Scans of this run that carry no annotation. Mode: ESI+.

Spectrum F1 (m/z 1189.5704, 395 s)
Mass	98.932	109.025	129.990	131.011	133.065	141.052	167.070	173.794	179.071	180.076	180.105	197.082	203.842	208.094	209.179	210.806	211.097	212.102	240.120	244.876	250.162	272.156	276.773	313.138	380.789	466.201	469.225	476.235	547.224	551.272	579.274	579.792	611.294	612.296	613.306	804.415
Relative	62	51	63	76	62	111	54	58	83	66	70	70	95	52	61	68	730	124	120	63	52	274	55	60	60	52	60	61	52	50	131	58	999	396	101	56

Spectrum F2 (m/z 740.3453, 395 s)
Mass	127.980	139.037	144.082	151.042	163.839	164.071	165.053	178.085	179.091	180.101	181.077	202.082	208.091	221.094	223.145	240.123	250.121	263.080	281.121	293.124	307.165	308.113	308.167	320.136	321.081	340.133	340.161	351.157	352.162	359.102	360.107	363.136	391.128	392.143	409.137	410.143
Relative	146	141	141	146	136	177	237	209	162	222	224	146	185	138	164	196	146	149	185	175	216	529	159	154	196	188	143	287	224	363	214	318	647	180	999	172

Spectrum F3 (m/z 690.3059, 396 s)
Mass	146.065	152.071	164.071	165.076	166.083	178.085	179.084	180.065	189.102	204.103	205.095	216.101	221.125	222.123	223.143	236.090	240.124	249.162	264.121	266.104	275.133	277.090	282.095	293.117	294.097	294.130	295.093	296.114	307.162	308.113	308.166	309.116	323.164	351.152	352.163	646.313
Relative	63	212	363	87	85	455	60	60	61	63	61	53	132	52	213	59	77	67	204	85	71	74	63	51	495	102	125	88	155	999	58	256	59	284	73	83

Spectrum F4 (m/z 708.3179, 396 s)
Mass	146.063	166.087	178.086	180.073	197.085	222.112	223.140	240.122	248.087	249.124	249.159	250.106	274.104	275.139	280.120	281.118	282.135	283.150	284.120	292.165	293.115	293.150	294.098	295.100	296.106	296.149	307.161	308.108	308.156	309.114	312.114	337.137	338.140	339.154	351.150	429.240
Relative	90	96	242	90	91	88	85	86	86	140	96	97	113	92	235	134	190	93	92	95	179	125	999	269	93	135	130	263	139	91	347	423	105	90	140	90

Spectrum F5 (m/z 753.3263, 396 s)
Mass	95.057	164.071	165.054	181.067	199.082	216.950	220.181	227.077	228.088	263.085	289.060	289.095	307.069	313.091	321.083	324.133	326.117	328.114	339.093	359.100	363.135	364.131	377.115	378.119	379.124	390.745	391.127	392.121	409.138	410.145	559.246	560.720	611.277	735.267	735.319	753.323
Relative	95	177	126	90	95	93	88	129	121	138	175	123	121	144	139	136	118	167	156	632	138	116	426	193	115	97	999	272	998	256	97	113	95	103	183	213

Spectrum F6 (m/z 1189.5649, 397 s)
Mass	105.051	109.023	115.141	139.042	179.070	180.075	181.079	193.093	208.099	211.096	212.096	221.127	226.145	240.125	241.123	254.138	272.148	273.151	297.130	308.120	323.138	352.165	400.215	416.179	530.249	535.223	579.266	580.268	593.304	611.292	612.295	613.295	763.229	938.588	1050.602	1127.688
Relative	82	91	86	91	178	93	104	82	153	828	155	96	80	204	84	269	126	129	80	91	80	89	82	91	86	95	144	146	91	999	750	171	102	82	84	86

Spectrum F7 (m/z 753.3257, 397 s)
Mass	164.072	165.053	196.096	199.088	209.068	226.072	227.081	261.069	289.061	289.091	290.103	307.067	308.077	314.098	315.108	321.085	322.092	328.116	333.120	339.096	342.125	345.124	352.152	359.101	360.100	363.137	364.133	373.114	377.112	378.118	379.127	391.130	392.135	409.139	410.139	753.317
Relative	209	235	97	145	147	153	117	115	303	87	130	89	105	84	89	197	95	115	87	85	143	95	132	736	223	252	91	156	411	306	101	999	319	782	401	347

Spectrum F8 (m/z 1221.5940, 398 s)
Mass	131.054	138.917	139.039	141.059	161.056	166.086	167.070	168.072	179.074	194.112	207.983	211.097	212.101	224.111	240.125	243.122	244.120	252.124	254.138	272.149	273.159	296.982	401.192	466.196	579.265	601.206	601.245	602.238	611.208	611.296	611.396	612.305	613.288	643.324	644.322	915.193
Relative	75	61	178	65	61	65	60	67	320	64	80	738	175	79	90	266	96	65	161	151	150	76	97	75	129	61	61	61	68	999	61	248	158	147	85	79

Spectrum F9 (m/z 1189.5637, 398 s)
Mass	105.979	130.067	139.035	150.066	151.077	165.057	167.073	172.038	179.033	179.073	197.804	204.036	208.095	211.096	212.101	222.113	240.119	254.141	255.145	256.765	268.155	272.149	273.152	274.162	327.150	416.183	441.194	449.244	500.236	534.183	579.268	594.285	611.298	612.301	612.382	613.297
Relative	82	76	80	80	95	80	76	78	109	82	88	90	97	999	134	76	142	222	78	82	116	385	83	83	76	125	88	118	88	97	172	78	841	480	87	213

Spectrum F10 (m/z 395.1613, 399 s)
Mass	103.053	115.051	117.054	117.070	118.027	135.099	143.074	144.080	145.085	158.095	165.059	170.096	179.069	181.072	208.104	213.068	218.083	223.093	223.120	233.068	261.095	265.091	266.093	273.113	277.077	287.080	289.062	293.153	305.124	309.114	322.090	340.102	343.109	352.176	365.122	379.112
Relative	107	162	97	166	111	111	174	999	220	159	109	103	180	166	103	103	164	105	99	115	105	122	128	97	109	260	164	105	149	99	124	157	109	99	99	113

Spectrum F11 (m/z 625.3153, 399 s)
Mass	123.046	138.055	139.036	144.077	152.074	154.099	158.094	165.058	170.096	171.103	179.070	194.089	194.122	197.080	208.095	211.095	222.111	224.130	225.117	229.105	240.122	252.101	254.138	255.144	292.132	320.129	340.154	352.153	356.143	358.165	366.169	367.174	370.153	384.186	398.195	593.296
Relative	117	137	266	118	104	110	112	228	191	104	379	108	101	252	205	183	323	105	117	181	565	117	999	101	110	124	238	317	141	125	147	150	155	99	147	123

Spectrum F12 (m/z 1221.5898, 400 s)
Mass	139.032	141.058	150.064	179.067	183.017	194.085	199.096	211.097	212.100	213.031	222.116	223.111	224.120	243.120	254.140	259.149	264.107	266.139	268.139	272.149	281.167	314.068	372.165	373.130	401.203	402.213	547.415	579.266	609.282	611.295	611.364	612.295	643.319	644.329	645.329	948.932
Relative	79	238	82	230	95	91	88	595	79	79	89	79	84	375	125	79	80	80	127	154	118	104	88	89	200	145	114	104	104	999	89	291	506	227	98	84

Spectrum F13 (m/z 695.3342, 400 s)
Mass	130.051	144.085	164.067	166.087	169.069	178.087	181.108	199.079	209.098	221.124	222.109	224.088	235.144	236.090	238.101	264.122	266.101	267.107	268.109	278.137	280.120	292.158	293.112	294.096	294.131	295.134	298.090	298.125	312.136	323.157	337.128	347.137	351.168	352.158	381.199	389.479
Relative	122	114	305	184	107	204	128	128	109	130	111	153	138	196	107	349	999	365	264	140	578	272	130	696	266	128	149	107	111	250	322	153	118	130	114	107

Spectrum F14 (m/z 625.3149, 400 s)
Mass	122.099	138.054	139.039	143.088	144.082	147.045	155.070	164.073	167.071	170.095	179.068	182.088	190.089	194.121	196.088	197.082	204.100	208.097	210.108	211.101	222.111	226.113	229.106	234.078	240.121	254.139	265.140	292.137	340.146	352.156	370.167	384.180	565.280	565.288	593.278	625.306
Relative	108	111	370	131	121	231	147	140	154	221	594	160	306	146	114	169	124	314	143	262	469	134	117	138	378	999	123	185	176	529	159	353	202	110	110	246

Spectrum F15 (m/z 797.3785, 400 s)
Mass	118.068	120.866	130.065	142.065	146.059	149.888	162.121	162.819	164.078	170.062	174.072	181.786	182.080	183.088	188.071	189.073	190.079	208.092	222.066	222.110	240.088	251.122	261.146	307.151	315.307	324.090	336.653	369.144	370.146	381.208	386.828	397.180	410.719	527.201	578.216	606.605
Relative	66	42	42	50	169	44	47	56	55	91	48	42	392	61	999	138	48	43	42	52	51	41	41	48	43	46	46	502	297	42	50	65	45	44	47	45

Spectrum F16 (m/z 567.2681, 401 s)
Mass	108.055	117.035	127.079	134.063	137.064	138.052	142.088	144.081	146.061	150.064	151.036	153.058	159.809	170.093	178.948	179.075	180.104	181.084	181.111	196.095	198.081	208.096	209.102	211.094	228.123	229.096	240.122	241.128	242.090	250.146	261.117	265.098	278.122	340.152	409.144	460.436
Relative	97	99	97	113	91	264	99	126	91	99	105	93	99	136	91	206	247	107	109	152	93	999	130	284	101	103	486	97	95	93	105	119	95	97	109	101

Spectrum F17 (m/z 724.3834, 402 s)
Mass	164.071	166.090	178.086	180.107	196.096	206.110	266.136	267.135	294.094	296.149	297.151	307.169	308.111	309.116	326.126	328.114	343.129	351.156	352.156	724.373
Relative	78	59	64	41	177	31	68	35	69	999	224	39	132	91	45	46	45	69	50	43

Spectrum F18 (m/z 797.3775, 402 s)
Mass	106.864	109.945	115.054	118.068	122.964	132.982	141.051	144.082	146.058	147.064	166.042	170.066	182.082	183.082	188.070	189.070	199.110	208.107	211.095	228.151	232.137	234.072	240.081	248.063	305.180	312.103	312.133	353.154	363.212	369.144	370.146	397.181	448.210	524.210	608.685	625.266
Relative	55	58	57	53	58	62	51	142	172	72	54	66	203	112	999	185	66	67	49	60	59	49	51	52	59	49	52	52	54	603	102	75	58	50	51	52

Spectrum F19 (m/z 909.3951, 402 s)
Mass	115.043	118.066	125.090	143.077	144.079	146.058	164.069	166.081	168.085	170.096	188.070	189.044	189.071	189.117	190.078	191.013	197.110	222.116	232.826	260.831	263.095	307.147	309.162	326.168	327.308	330.126	351.133	352.138	353.145	354.156	403.191	436.191	490.262	514.215	609.167	865.413
Relative	39	53	33	37	123	321	170	53	36	35	999	46	117	34	59	41	43	61	47	36	33	85	52	36	37	40	772	175	105	44	35	36	38	33	39	42

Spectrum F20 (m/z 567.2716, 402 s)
Mass	95.047	98.923	112.861	121.064	131.054	138.054	139.038	144.080	149.058	153.058	165.056	167.070	172.100	176.205	177.076	179.072	181.025	181.085	194.093	196.095	196.195	196.917	207.096	208.097	209.099	210.109	210.820	211.098	212.099	228.118	229.129	240.121	241.125	290.891	312.163	528.283
Relative	33	33	40	52	33	192	49	47	36	46	73	36	33	37	35	152	37	111	33	89	38	34	42	999	134	33	33	159	42	47	33	391	132	33	35	41

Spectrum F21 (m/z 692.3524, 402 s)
Mass	135.933	139.039	152.071	153.053	164.071	165.074	166.085	178.083	208.098	224.099	224.150	235.148	238.115	240.114	249.161	251.112	264.123	265.128	266.099	266.135	276.093	278.137	279.141	292.160	294.096	294.133	295.099	296.114	296.146	308.117	309.119	344.188	351.154	381.172	419.193	667.836
Relative	82	96	114	63	524	113	133	113	93	61	68	69	92	76	86	78	999	226	260	68	66	329	64	79	118	136	95	97	88	171	79	71	140	69	73	66

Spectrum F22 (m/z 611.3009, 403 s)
Mass	138.055	139.039	141.053	144.080	147.044	149.060	151.076	154.086	162.091	163.074	165.055	167.072	179.070	180.073	180.101	181.085	190.086	193.086	194.115	197.079	204.102	208.097	211.097	212.101	222.112	223.117	224.128	240.123	241.125	254.139	255.142	272.150	273.156	308.128	322.142	340.154
Relative	85	56	119	66	123	49	47	67	53	34	76	39	457	71	72	141	91	84	60	74	35	238	448	53	410	74	52	465	66	999	149	156	43	53	37	61

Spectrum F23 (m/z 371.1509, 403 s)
Mass	115.054	117.063	118.065	119.073	128.063	130.066	131.071	143.075	144.080	146.060	147.062	153.052	160.040	167.072	168.084	170.060	181.075	182.085	183.094	188.072	189.080	206.088	232.101	256.091	257.107	258.112	270.122	271.120	272.095	283.121	284.120	285.102	297.138	298.145	299.148	339.151
Relative	187	157	700	115	147	394	129	240	700	999	159	114	114	118	170	189	210	266	156	571	125	119	323	153	267	125	111	172	119	666	262	250	498	565	396	124

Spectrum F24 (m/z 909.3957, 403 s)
Mass	118.063	124.039	139.091	144.082	145.093	146.060	147.064	164.073	165.031	180.097	187.117	187.975	188.071	189.071	240.122	254.136	278.301	307.155	308.335	313.025	337.139	351.134	352.130	353.140	378.160	381.167	388.062	422.152	489.147	494.009	500.765	608.234	683.938	684.818	694.949	884.672
Relative	105	115	86	115	97	315	136	299	78	107	84	89	999	249	181	115	86	87	87	119	82	636	321	109	91	111	109	103	84	86	101	87	80	86	117	122

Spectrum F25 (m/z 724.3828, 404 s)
Mass	121.067	137.910	139.042	152.073	164.071	166.086	178.084	182.086	191.033	196.095	223.145	232.116	236.114	266.145	282.090	292.182	294.097	296.111	296.149	297.151	298.141	307.161	308.112	309.111	310.124	312.122	328.117	337.190	340.139	342.133	347.104	351.152	352.162	502.285	543.723	690.956
Relative	55	50	73	84	76	151	99	123	52	128	75	55	55	65	77	49	58	99	999	206	59	76	353	77	73	83	59	54	50	123	49	254	62	53	48	57

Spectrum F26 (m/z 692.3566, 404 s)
Mass	137.927	139.041	164.070	166.083	170.099	178.083	198.075	222.109	236.094	250.109	259.823	263.015	264.121	265.129	266.103	267.099	272.133	278.137	279.139	282.100	294.092	294.133	294.169	297.164	307.160	308.116	309.115	323.154	336.165	351.156	379.244	381.171	467.179	561.223	605.988	625.938
Relative	95	164	348	98	160	179	95	143	107	117	96	98	999	191	336	117	100	400	143	143	286	288	103	98	143	425	148	165	172	184	96	109	105	103	96	107

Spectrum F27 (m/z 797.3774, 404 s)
Mass	103.126	144.081	146.062	147.062	167.080	182.079	184.121	188.071	189.078	196.091	197.102	208.109	209.176	226.085	240.123	251.220	310.106	316.142	363.144	364.150	369.141	369.215	370.148	379.163	383.165	383.195	391.114	394.167	430.692	470.350	471.923	487.075	596.705	597.250	691.427	736.881
Relative	104	197	199	112	83	210	106	999	253	98	100	85	85	96	143	91	93	102	89	89	303	87	307	87	93	114	102	96	87	91	96	98	85	93	110	100

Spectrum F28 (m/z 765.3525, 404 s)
Mass	110.887	118.065	130.060	143.077	144.081	145.086	146.061	164.069	165.079	166.083	170.061	178.090	188.072	189.071	190.070	193.088	208.096	209.098	210.072	243.123	246.127	278.098	280.067	280.890	321.166	337.172	351.134	352.136	369.141	397.211	400.120	408.194	409.193	447.200	578.277	703.311
Relative	44	64	36	34	70	56	170	34	38	41	63	62	999	101	34	37	56	34	38	53	34	34	38	35	38	36	217	76	46	41	37	61	43	36	58	35

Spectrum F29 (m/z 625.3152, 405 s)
Mass	139.039	165.056	166.059	170.095	179.070	180.104	190.085	197.080	198.091	208.097	210.111	211.098	212.103	222.113	224.130	238.087	240.120	246.130	250.085	250.124	252.098	254.139	272.161	302.122	320.131	334.145	352.151	353.149	366.172	384.182	385.181	398.198	523.242	565.286	566.275	593.287
Relative	594	196	136	264	712	111	127	182	116	196	156	180	155	999	140	162	125	127	132	175	107	952	166	126	186	178	528	142	165	464	142	163	176	158	157	175

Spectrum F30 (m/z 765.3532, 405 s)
Mass	118.068	143.079	144.081	146.061	148.040	148.076	164.070	165.073	166.081	170.062	173.015	176.066	182.079	188.070	189.074	190.070	221.129	240.123	266.091	295.102	307.146	309.151	331.147	340.131	351.134	352.132	370.141	381.127	408.211	477.182	480.684	547.806	619.343	671.241	702.715	721.372
Relative	58	62	269	290	64	63	104	59	160	58	71	70	62	999	326	115	154	62	62	64	85	112	62	62	468	94	92	59	57	57	75	70	62	86	70	72

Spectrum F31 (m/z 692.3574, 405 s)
Mass	125.835	130.051	135.088	164.072	165.072	178.044	178.082	184.092	192.104	196.058	215.046	217.135	246.829	251.142	264.124	265.132	266.101	266.140	267.108	278.142	279.139	290.123	290.148	292.168	294.096	294.129	296.146	298.074	307.153	309.031	337.129	340.148	459.715	487.247	630.353	648.369
Relative	70	65	61	442	68	63	81	61	98	61	67	104	65	62	999	82	375	79	119	351	99	80	63	76	210	215	132	67	99	67	77	65	73	67	78	77

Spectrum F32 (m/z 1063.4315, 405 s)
Mass	127.075	139.068	166.053	170.101	179.071	187.040	193.085	208.096	209.092	211.096	212.104	213.107	222.118	224.142	240.123	241.057	241.126	243.123	254.136	255.145	272.151	305.142	311.053	315.145	318.088	333.157	336.171	357.090	398.200	424.150	608.195	626.212	651.306	725.258	941.486	1063.424
Relative	128	155	158	161	418	250	137	737	128	441	149	149	611	200	999	143	200	191	579	209	170	185	131	131	131	149	176	131	131	137	164	140	149	167	164	447

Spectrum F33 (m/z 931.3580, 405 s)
Mass	107.968	115.836	179.066	180.098	184.926	201.248	201.923	208.099	209.100	211.095	222.114	230.052	231.019	239.096	240.070	240.123	241.127	252.101	254.134	287.095	340.161	350.166	352.173	354.698	413.220	460.236	512.250	543.190	600.694	602.256	631.118	638.253	675.201	705.160	825.665	931.345
Relative	92	81	123	83	94	102	92	603	92	100	90	92	96	87	104	999	152	83	123	96	96	87	119	98	94	117	90	121	106	87	85	87	81	85	90	112

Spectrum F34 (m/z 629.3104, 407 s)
Mass	139.038	147.042	149.061	151.076	164.071	165.058	170.099	179.070	181.086	192.102	197.082	208.097	211.096	212.099	222.112	223.118	224.099	226.112	236.093	238.109	240.125	241.128	250.111	254.139	255.141	258.132	272.151	293.148	307.140	308.132	340.151	353.155	384.184	385.176	594.287	627.328
Relative	197	133	110	97	80	91	191	647	258	104	106	332	326	163	444	109	86	135	264	84	224	106	139	999	255	87	153	85	95	95	113	104	122	126	131	87

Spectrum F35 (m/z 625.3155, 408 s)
Mass	130.069	139.042	147.048	149.064	151.070	156.081	165.056	170.098	178.090	179.072	180.099	181.087	190.088	197.078	208.096	211.096	222.113	224.133	226.107	240.122	250.087	252.101	254.139	255.136	272.148	274.125	320.125	352.152	353.154	384.179	385.186	386.189	398.202	593.285	594.293	625.308
Relative	147	555	143	120	133	142	201	475	170	517	167	188	173	178	220	262	681	152	136	223	185	133	683	126	146	167	162	638	208	999	463	120	127	287	148	225

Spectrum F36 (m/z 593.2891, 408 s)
Mass	138.056	139.039	141.058	144.082	146.060	152.109	153.058	155.071	162.091	165.055	167.071	170.100	178.087	179.072	180.099	190.090	197.081	208.096	210.111	211.097	221.129	222.112	226.108	229.109	240.121	241.127	258.135	259.102	280.143	290.117	322.137	340.158	352.153	353.158	384.184	385.182
Relative	207	331	99	141	108	107	104	156	119	197	126	278	493	330	185	124	95	999	124	208	395	315	340	170	935	100	205	100	110	98	107	268	337	110	199	117

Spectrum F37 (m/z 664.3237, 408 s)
Mass	100.851	108.047	144.083	154.084	165.179	178.083	192.105	220.105	222.108	224.096	236.091	238.101	247.143	250.106	261.092	263.138	264.121	265.123	266.100	267.105	268.116	269.127	280.125	282.132	291.131	293.150	294.151	307.157	313.195	322.159	340.135	352.163	372.135	381.184	468.189	472.019
Relative	118	106	168	116	129	104	168	110	157	149	321	106	147	999	127	106	106	112	345	131	129	159	149	151	229	825	319	194	133	118	108	151	116	123	121	131

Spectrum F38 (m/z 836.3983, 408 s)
Mass	146.121	147.080	164.067	180.087	194.121	211.104	211.127	240.125	252.073	260.131	268.115	269.135	278.139	279.142	279.182	280.151	282.126	307.131	310.124	325.158	331.151	351.139	373.115	411.184	420.258	422.206	428.074	430.231	476.222	481.667	500.143	557.271	669.227	792.403	793.412	794.399
Relative	84	72	92	84	146	72	105	100	79	82	80	79	999	269	115	180	74	79	74	84	72	77	80	75	146	74	79	74	87	79	88	93	77	88	75	118

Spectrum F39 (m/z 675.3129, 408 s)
Mass	129.947	164.186	170.099	178.088	182.102	211.100	232.132	236.107	236.126	240.124	243.890	249.123	250.126	252.128	254.142	264.126	266.107	276.081	278.139	279.147	280.117	282.123	292.162	293.113	293.164	294.099	296.129	307.162	308.137	309.157	321.184	336.153	351.164	352.156	395.195	602.252
Relative	148	155	234	253	167	266	175	157	231	249	150	190	145	305	273	773	157	207	283	153	999	330	180	502	239	482	182	280	150	165	231	310	160	185	160	157

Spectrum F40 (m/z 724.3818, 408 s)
Mass	121.065	150.162	164.069	166.088	182.083	196.095	261.748	264.124	266.141	291.907	296.150	297.152	308.117	312.132	326.122	340.141	351.153	352.152	724.376
Relative	30	31	38	39	63	71	31	39	47	33	999	130	125	30	34	49	56	66	31

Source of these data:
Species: Psychotria acuminata
Acquired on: impact
Preparation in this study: Plant extracts analysed at 10x, 20x or 100x dilution by LC-MS/MS on a Bruker impact QTOF.
This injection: dose: 100x dilution; material: plant extract
Dataset: Psychotria Plant Extracts
MassIVE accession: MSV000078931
